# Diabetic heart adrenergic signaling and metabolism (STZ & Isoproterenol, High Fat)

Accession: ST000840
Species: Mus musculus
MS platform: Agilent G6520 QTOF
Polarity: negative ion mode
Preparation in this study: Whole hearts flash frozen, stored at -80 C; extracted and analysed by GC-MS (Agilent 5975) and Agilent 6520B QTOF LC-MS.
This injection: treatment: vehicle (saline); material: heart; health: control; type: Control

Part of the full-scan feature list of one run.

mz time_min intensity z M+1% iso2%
455.258 3.02 1.4e3 - - -
146.020 3.02 1.1e3 - - -
435.198 3.02 1.1e3 - - -
937.543 3.02 9.6e2 - - -
657.556 3.02 9.3e2 - - -
536.230 3.03 3.8e3 - - -
506.306 3.03 3.1e3 1 35 21
323.177 3.03 3.1e3 - - -
534.220 3.03 2.5e3 1 30 -
483.300 3.03 1.7e3 - - -
411.229 3.03 1.6e3 - - -
955.542 3.03 1.4e3 - - -
269.046 3.03 1.1e3 - - -
939.543 3.03 1.1e3 1 50 -
838.489 3.03 9.2e2 - - -
557.308 3.03 8.0e2 - - -
474.244 3.05 3.5e3 1 34 -
213.115 3.05 3.1e3 - - -
959.578 3.05 2.1e3 1 46 -
494.226 3.05 2.1e3 - - -
839.471 3.05 1.9e3 1 53 -
377.221 3.05 1.5e3 - - -
886.526 3.05 1.3e3 1 66 -
407.143 3.05 1.2e3 - - -
931.548 3.05 1.0e3 1 64 -
889.528 3.05 9.2e2 - - -
143.038 3.05 9.1e2 - - -
510.218 3.07 4.5e3 - - -
961.591 3.07 2.4e3 1 56 -
933.565 3.07 2.1e3 1 51 -
309.264 3.07 1.5e3 - - -
955.549 3.07 1.3e3 - - -
917.568 3.07 1.2e3 - - -
451.267 3.07 1.1e3 - - -
983.561 3.07 1.1e3 - - -
496.230 3.07 9.8e2 - - -
913.521 3.07 9.5e2 - - -
438.275 3.08 2.9e3 - - -
256.227 3.08 1.8e3 - - -
318.970 3.08 1.5e3 - - -
529.287 3.08 1.2e3 - - -
794.535 3.08 1.1e3 - - -
556.276 3.08 1.1e3 - - -
552.207 3.08 9.8e2 - - -
441.235 3.10 2.8e3 1 29 -
815.463 3.10 2.5e3 - - -
485.262 3.10 2.1e3 - - -
354.191 3.10 1.6e3 - - -
364.344 3.10 9.2e2 - - -
596.199 3.10 8.8e2 - - -
406.143 3.12 2.7e3 - - -
494.305 3.12 2.6e3 - - -
554.231 3.12 1.8e3 - - -
512.217 3.12 1.6e3 - - -
511.223 3.12 1.5e3 - - -
962.601 3.12 1.4e3 - - -
583.233 3.12 1.1e3 - - -
938.535 3.12 9.3e2 - - -
253.206 3.12 9.1e2 - - -
349.191 3.13 4.0e3 1 24 -
168.058 3.13 2.7e3 - - -
509.199 3.13 1.8e3 - - -
223.072 3.13 1.1e3 - - -
208.061 3.13 1.0e3 - - -
248.963 3.13 9.1e2 - - -
562.289 3.13 8.9e2 - - -
1186.110 3.15 2.3e3 1 46 -
936.545 3.15 1.4e3 - - -
465.117 3.17 1.5e3 - - -
323.095 3.17 1.0e3 - - -
569.233 3.17 9.3e2 - - -
913.512 3.17 8.2e2 - - -
163.053 3.18 3.6e3 - - -
289.128 3.18 2.3e3 - - -
541.254 3.20 1.2e3 - - -
268.137 3.20 1.0e3 - - -
268.971 3.22 3.7e3 - - -
263.105 3.22 2.6e3 - - -
60.990 3.22 1.4e3 - - -
588.408 3.22 1.3e3 - - -
289.052 3.22 1.3e3 - - -
914.503 3.22 8.9e2 - - -
592.338 3.22 8.4e2 2 79 -
868.495 3.23 2.3e3 - - -
285.086 3.23 2.2e3 - - -
588.413 3.23 1.5e3 1 32 -
508.314 3.23 8.9e2 - - -
383.129 3.25 1.6e3 - - -
479.159 3.25 1.0e3 - - -
558.302 3.25 8.1e2 - - -
912.508 3.26 1.5e3 - - -
628.315 3.28 8.2e2 - - -
446.317 3.30 1.8e3 1 36 -
812.487 3.30 1.6e3 - - -
251.118 3.30 8.2e2 - - -
767.469 3.31 3.3e3 1 52 -
602.423 3.31 2.9e3 - - -
369.111 3.31 2.3e3 - - -
303.190 3.31 1.6e3 - - -
141.009 3.31 1.3e3 - - -
